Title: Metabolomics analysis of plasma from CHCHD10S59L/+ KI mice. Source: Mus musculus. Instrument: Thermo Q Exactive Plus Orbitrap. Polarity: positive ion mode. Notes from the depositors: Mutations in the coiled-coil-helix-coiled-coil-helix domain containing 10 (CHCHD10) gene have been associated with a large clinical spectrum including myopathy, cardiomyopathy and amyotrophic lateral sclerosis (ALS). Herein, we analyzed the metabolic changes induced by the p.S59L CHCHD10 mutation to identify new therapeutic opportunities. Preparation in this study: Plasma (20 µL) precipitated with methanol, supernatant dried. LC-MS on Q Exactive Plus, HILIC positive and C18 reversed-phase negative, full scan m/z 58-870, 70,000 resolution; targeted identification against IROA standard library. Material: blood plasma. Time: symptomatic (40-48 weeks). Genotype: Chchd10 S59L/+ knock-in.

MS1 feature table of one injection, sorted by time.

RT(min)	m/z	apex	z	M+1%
3.38	282.049	2.4e5	-	-
3.38	73.029	2.1e5	-	-
3.41	74.061	6.7e5	-	-
3.41	342.140	2.8e5	1	20
3.41	414.338	2.2e5	-	-
3.41	112.063	1.8e5	-	-
3.42	112.076	5.1e5	-	-
3.43	74.061	6.0e5	-	-
3.43	95.025	2.2e5	-	-
3.44	170.082	8.1e5	1	10
3.45	184.072	2.7e5	-	-
3.46	120.102	3.4e5	-	-
3.46	95.025	2.1e5	-	-
3.46	740.525	3.6e5	-	-
3.47	188.092	6.8e5	1	10
3.48	228.098	1.5e6	-	-
3.48	113.048	2.8e5	-	-
3.48	73.029	2.1e5	-	-
3.48	724.530	2.5e5	-	-
3.49	433.285	6.1e5	-	-
3.49	250.080	1.9e5	-	-
3.52	289.140	3.9e5	-	-
3.54	74.061	6.6e5	-	-
3.54	325.213	2.0e5	-	-
3.54	100.076	3.7e5	-	-
3.54	329.111	1.9e5	-	-
3.55	204.066	3.5e5	-	-
3.55	221.093	4.2e5	-	-
3.56	60.045	4.6e5	-	-
3.56	73.029	1.9e5	-	-
3.56	485.201	4.0e5	1	23
3.56	792.557	3.7e5	-	-
3.57	270.155	2.2e5	-	-
3.57	187.072	1.9e5	-	-
3.58	298.187	6.8e5	1	13
3.58	253.129	6.7e5	1	13
3.58	767.545	2.3e5	-	-
3.59	258.109	3.7e5	-	-
3.59	769.561	2.7e5	-	-
3.60	339.142	3.0e5	-	-
3.62	183.069	5.4e5	-	-
3.62	766.541	4.4e5	-	-
3.62	768.557	5.7e5	-	-
3.62	342.140	2.4e5	-	-
3.63	120.102	3.5e5	-	-
3.63	104.071	3.1e5	-	-
3.64	223.093	2.2e5	-	-
3.67	74.061	6.5e5	-	-
3.67	100.051	3.6e5	-	-
3.67	353.158	2.5e5	1	19
3.68	224.113	2.5e5	-	-
3.68	182.049	2.2e5	-	-
3.68	73.029	2.0e5	-	-
3.69	100.076	3.3e5	-	-
3.70	442.308	1.5e6	1	33
3.71	483.221	3.4e5	1	26
3.72	243.135	3.6e5	-	-
3.72	300.166	2.5e5	1	14
3.73	73.029	2.0e5	-	-
3.73	277.090	2.0e5	-	-
3.74	242.114	1.1e6	-	-
3.74	273.145	3.0e5	1	14
3.74	114.056	2.6e5	-	-
3.74	191.082	2.1e5	-	-
3.75	177.103	5.8e5	-	-
3.75	221.093	2.3e5	1	17
3.76	355.173	9.8e5	1	16
3.76	132.066	3.2e5	-	-
3.76	114.092	5.3e5	-	-
3.77	114.034	5.1e5	-	-
3.77	114.098	4.4e5	-	-
3.77	154.087	4.0e5	-	-
3.78	201.984	6.5e5	-	-
3.79	86.072	5.9e5	-	-
3.80	160.108	2.5e5	-	-
3.80	124.087	4.3e5	-	-
3.80	228.123	3.5e5	-	-
3.81	136.048	6.7e5	-	-
3.82	228.129	1.2e6	1	7
3.82	86.072	6.2e5	-	-
3.82	342.140	2.0e5	-	-
3.83	61.041	1.4e6	-	-
3.83	716.525	3.1e5	-	-
3.83	742.541	2.6e5	1	52
3.84	74.061	6.9e5	-	-
3.86	106.087	1.6e6	1	7
3.86	120.102	3.6e5	-	-
3.86	162.128	4.3e5	-	-
3.87	170.118	4.9e5	-	-
3.87	593.946	1.8e5	-	-
3.88	60.045	5.7e5	-	-
3.88	152.107	3.6e5	-	-
3.89	73.029	2.0e5	-	-
3.89	593.444	2.5e5	-	-
3.90	744.557	3.8e5	1	49
3.90	112.051	3.5e5	-	-
3.90	155.155	3.3e5	-	-
3.90	330.178	3.2e5	-	-
3.90	114.099	3.2e5	-	-
3.90	73.029	2.2e5	-	-
3.90	364.122	2.0e5	-	-
3.91	74.061	6.6e5	-	-
3.92	175.108	2.8e5	-	-
3.92	156.033	2.4e5	-	-
3.93	61.041	1.2e6	-	-
3.93	70.066	5.9e5	-	-
3.93	342.140	5.1e5	-	-
3.93	420.323	2.1e5	-	-
3.93	74.061	6.8e5	-	-
3.93	199.108	3.3e5	-	-
3.94	282.192	2.8e5	-	-
3.94	244.191	3.4e5	-	-
3.94	365.107	7.5e5	-	-
3.94	262.177	3.1e5	1	13
3.94	157.098	1.9e5	-	-
3.95	399.343	2.0e5	-	-
3.95	112.076	6.7e5	-	-
3.95	70.066	5.4e5	-	-
3.96	232.130	3.2e5	-	-
3.96	96.045	2.0e5	-	-
3.98	95.086	1.8e5	-	-
3.98	215.103	1.9e5	-	-
3.99	114.055	2.3e5	-	-
3.99	73.029	2.2e5	-	-
4.00	396.323	1.5e6	1	25
4.00	398.339	7.9e5	-	-
4.00	114.092	6.0e5	-	-
4.00	240.110	2.6e5	-	-
4.00	74.061	6.4e5	-	-
4.03	476.308	1.3e6	1	23
4.03	112.076	5.4e5	-	-
4.03	129.066	1.9e5	-	-
4.03	395.311	8.4e5	-	-
4.03	342.140	2.4e5	-	-
4.04	203.103	3.8e5	1	9
4.04	173.093	2.5e5	-	-
4.04	102.128	2.5e5	-	-
4.04	114.055	2.4e5	-	-
4.05	73.029	2.0e5	-	-
4.05	307.101	1.8e5	-	-
4.06	74.061	6.5e5	-	-
4.08	222.098	6.8e5	1	10
4.09	175.072	7.8e5	1	8
4.09	158.045	5.6e5	1	7
4.09	120.102	3.5e5	-	-
4.09	206.046	2.0e5	-	-
4.09	197.054	2.3e5	-	-
4.09	448.292	2.2e5	-	-
4.10	104.108	3.0e5	-	-
4.11	204.087	2.2e5	-	-
4.12	114.056	2.5e5	-	-
4.12	73.029	2.0e5	-	-
4.12	104.071	2.7e5	-	-
4.12	402.214	5.7e5	-	-
4.12	239.176	3.0e5	1	26
4.13	184.170	1.8e5	-	-
4.14	74.061	6.5e5	-	-
4.15	104.071	3.1e5	-	-
4.15	87.092	1.9e5	-	-
4.16	328.322	2.5e5	-	-
4.21	258.171	1.3e6	1	16
4.21	219.098	6.2e5	1	11
4.22	112.076	5.4e5	-	-
4.23	102.092	3.8e5	-	-
4.23	171.077	3.7e5	-	-
4.24	172.061	1.3e6	-	-
4.24	261.091	2.1e5	-	-
4.24	234.145	3.4e5	1	13
4.24	84.045	6.3e5	-	-
4.25	120.102	3.4e5	-	-
4.25	86.061	6.3e5	-	-
4.25	73.029	2.0e5	-	-
4.26	114.056	2.7e5	-	-
4.26	129.066	2.6e5	1	17
4.27	74.061	6.6e5	1	5
4.28	227.043	2.6e5	-	-
4.29	365.245	2.3e5	-	-
4.31	73.029	1.8e5	-	-
4.32	365.107	9.8e5	-	-
4.32	197.054	3.3e5	-	-
4.33	203.053	8.1e5	1	7
4.33	381.081	3.2e5	1	17
4.34	173.056	2.0e5	-	-
4.34	73.029	2.1e5	-	-
4.35	72.082	7.9e5	1	5
4.35	275.009	1.9e5	-	-
4.36	59.061	2.9e5	-	-
4.37	180.102	2.8e5	-	-
4.38	227.064	1.9e5	-	-
4.39	245.075	2.3e5	-	-
4.40	166.087	7.5e5	1	11
4.41	74.061	6.5e5	-	-
4.41	124.087	4.2e5	-	-
4.43	364.122	2.0e5	1	19
4.43	322.222	3.9e5	1	12
4.44	112.076	5.8e5	-	-
4.47	112.051	2.9e5	-	-
4.47	326.218	3.1e5	1	16
4.48	615.458	1.9e5	-	-
4.49	248.104	1.9e5	-	-
4.51	297.155	5.2e5	-	-
4.52	74.061	6.6e5	-	-
4.52	342.213	2.7e5	1	15
4.53	314.182	6.4e5	-	-
4.54	149.024	3.5e5	-	-
4.54	227.103	2.2e5	-	-
4.55	73.029	2.0e5	-	-
4.57	383.255	4.5e5	1	24
4.59	398.035	1.8e5	-	-
4.60	538.350	2.1e5	-	-
4.60	523.049	2.3e5	1	15
4.62	472.344	2.2e5	-	-
4.63	70.066	4.9e5	-	-
4.63	127.039	1.2e6	1	7
4.63	60.057	2.9e5	-	-
4.64	74.061	6.0e5	-	-
4.65	70.066	4.7e5	-	-
4.65	814.605	1.9e5	1	51
4.66	514.350	3.1e5	1	30
4.66	518.244	2.7e5	1	35
4.66	148.004	1.8e5	-	-
4.66	60.057	5.9e5	-	-
4.66	454.390	2.5e5	-	-
4.66	689.590	2.0e5	-	-
4.66	503.062	4.0e5	1	17
4.67	520.334	7.4e5	-	-
4.67	270.182	2.3e5	-	-
4.67	751.099	8.0e5	1	40
4.67	70.066	4.6e5	-	-
4.67	628.079	4.0e5	1	18
4.67	110.008	2.1e5	-	-
4.67	102.128	2.1e5	-	-
4.68	60.057	6.9e5	-	-
4.69	127.022	1.1e6	-	-
4.69	376.052	1.1e6	1	10
4.69	688.591	3.3e5	-	-
4.69	521.338	2.2e5	1	24
4.70	127.019	5.7e5	-	-
4.70	253.033	5.4e5	-	-
4.71	61.041	1.0e6	-	-
4.71	60.057	9.2e5	-	-
4.71	449.347	6.5e5	-	-
4.71	70.066	4.9e5	-	-
4.71	813.606	2.9e5	-	-
4.72	74.061	6.8e5	-	-
4.73	126.060	3.1e5	-	-
4.74	126.037	5.3e5	-	-
4.74	132.066	3.1e5	-	-
4.75	160.108	1.3e6	-	-
4.75	452.375	2.2e5	-	-
4.76	168.044	4.4e5	-	-
4.77	303.949	2.7e5	-	-
4.78	124.087	4.5e5	-	-
4.78	120.102	3.5e5	-	-
4.78	773.080	3.2e5	-	-
4.78	148.061	2.5e5	-	-
4.79	74.061	6.0e5	-	-
4.79	523.049	2.4e5	-	-
4.80	115.124	3.3e5	-	-
4.80	305.099	3.2e5	1	15
4.81	428.375	9.5e5	-	-
4.81	446.328	6.8e5	1	32
4.81	218.114	1.1e6	1	8
4.81	201.087	7.2e5	1	11
4.81	112.076	5.5e5	-	-
4.81	159.077	3.9e5	-	-
4.81	114.055	3.5e5	-	-
4.82	382.061	4.9e5	-	-
4.82	429.379	2.8e5	1	24
4.82	73.029	2.3e5	-	-
4.83	388.069	2.0e5	-	-
4.83	224.122	7.7e5	1	9
4.83	132.031	2.3e5	-	-
4.84	60.045	4.1e5	-	-
4.85	74.061	6.1e5	1	4
4.85	138.039	7.5e5	-	-
4.85	179.065	3.4e5	-	-
4.87	60.045	4.4e5	-	-
4.87	242.066	4.8e5	-	-
4.87	112.076	4.6e5	-	-
4.88	136.112	4.3e5	-	-
4.88	155.120	2.0e5	-	-
4.89	114.055	2.6e5	-	-
4.91	423.126	2.4e5	-	-
4.91	319.098	4.0e5	1	10
4.91	100.056	3.8e5	-	-
4.91	371.112	3.4e5	1	11
4.91	204.083	2.6e5	-	-
4.91	318.097	2.2e5	-	-
4.92	89.069	2.9e5	-	-
4.92	187.079	3.9e5	-	-
4.92	118.123	2.1e5	-	-
4.92	229.101	2.0e5	-	-
4.93	162.056	6.7e5	-	-
4.93	267.084	3.3e5	-	-
4.93	370.111	2.0e5	-	-
4.94	422.125	1.8e5	-	-
4.94	140.090	3.3e5	-	-
4.94	59.030	2.8e5	-	-
4.95	112.087	6.1e5	1	7
4.95	186.095	5.6e5	-	-
4.95	120.075	1.9e5	-	-
4.96	70.066	1.3e6	1	5
4.96	183.115	2.5e5	-	-
4.96	409.242	2.0e5	-	-
4.97	157.105	4.2e5	-	-
4.97	199.152	2.1e5	-	-
4.97	141.110	1.9e5	-	-
4.97	185.119	2.4e5	-	-
4.98	212.111	2.4e5	1	14
4.98	347.148	1.8e5	-	-
4.99	154.105	1.2e6	1	5
5.01	157.105	3.1e5	-	-
5.01	120.102	3.2e5	-	-
5.03	59.061	3.6e5	-	-
5.04	102.092	4.7e5	-	-
5.04	198.168	1.9e5	-	-
5.05	74.061	6.0e5	-	-
5.05	102.092	5.5e5	-	-
5.06	380.175	2.0e5	-	-
5.07	637.972	1.8e5	-	-
5.08	174.149	3.9e5	-	-
5.09	60.045	3.5e5	-	-
5.09	339.229	1.1e6	1	21
5.10	112.051	3.7e5	-	-
5.10	348.148	1.2e6	1	13
5.10	214.090	5.9e5	1	10
5.10	113.071	3.9e5	-	-
5.10	157.097	2.9e5	-	-
5.11	342.140	1.5e6	1	10
5.12	637.471	2.0e5	-	-
5.12	140.082	6.5e5	1	8
5.12	422.328	2.9e5	-	-
5.12	209.096	2.3e5	-	-
5.14	60.045	4.5e5	-	-
5.14	73.029	1.9e5	-	-
5.15	114.055	2.5e5	-	-
5.18	74.061	5.7e5	-	-
5.19	88.088	3.4e5	-	-
5.19	115.070	1.9e5	-	-
5.19	158.154	1.2e6	-	-
5.19	141.066	3.1e5	-	-
5.19	366.338	2.6e5	1	24
5.19	342.338	2.4e5	-	-
5.20	394.296	1.1e6	1	26
5.20	180.087	2.8e5	-	-
5.21	283.176	1.9e5	-	-
5.21	83.061	1.5e6	-	-
5.21	104.108	1.4e6	1	6
5.21	111.056	1.2e6	1	5
5.21	143.082	1.0e6	-	-
5.21	113.071	8.3e5	-	-
5.21	125.071	7.3e5	-	-
5.21	157.097	7.3e5	-	-
5.21	127.087	7.1e5	-	-
5.21	203.103	5.2e5	-	-
5.21	173.092	5.1e5	1	10
5.21	95.061	5.0e5	-	-
5.21	97.040	4.9e5	-	-
5.21	201.087	4.8e5	-	-
5.21	97.077	4.8e5	-	-
5.21	171.077	4.1e5	-	-
5.21	153.066	4.0e5	-	-
5.21	81.045	3.9e5	-	-
5.21	189.087	3.5e5	-	-
5.21	185.092	3.5e5	-	-
5.21	111.092	3.4e5	-	-
5.21	231.098	3.1e5	-	-
5.21	159.077	3.0e5	-	-
5.21	109.077	3.0e5	-	-
5.21	86.097	2.9e5	-	-
5.21	129.066	2.9e5	1	16
5.21	99.056	2.8e5	-	-
5.21	69.046	2.6e5	-	-
5.21	155.082	2.5e5	-	-
5.21	139.051	2.1e5	-	-
5.21	183.077	2.0e5	-	-
5.21	217.082	1.9e5	-	-
5.22	242.176	9.0e5	1	15
5.22	59.061	4.4e5	-	-
5.22	396.312	9.9e5	1	27
5.22	223.989	6.0e5	-	-
5.24	113.108	2.4e5	-	-
5.30	59.061	3.9e5	-	-
5.30	358.296	1.8e5	-	-
5.31	564.361	4.4e5	-	-
5.31	115.123	3.3e5	-	-
5.32	73.029	2.1e5	-	-
5.32	120.102	3.5e5	-	-
5.33	392.280	3.2e5	1	27
5.33	99.092	2.3e5	-	-
5.35	120.102	3.7e5	-	-
5.36	193.163	2.5e5	-	-
5.36	305.135	2.0e5	-	-
5.37	342.141	1.6e6	1	13
5.37	229.119	5.3e5	-	-
5.37	348.149	3.2e5	1	14
5.37	247.129	2.3e5	1	12
5.39	73.029	1.9e5	-	-
5.40	346.223	2.6e5	1	20
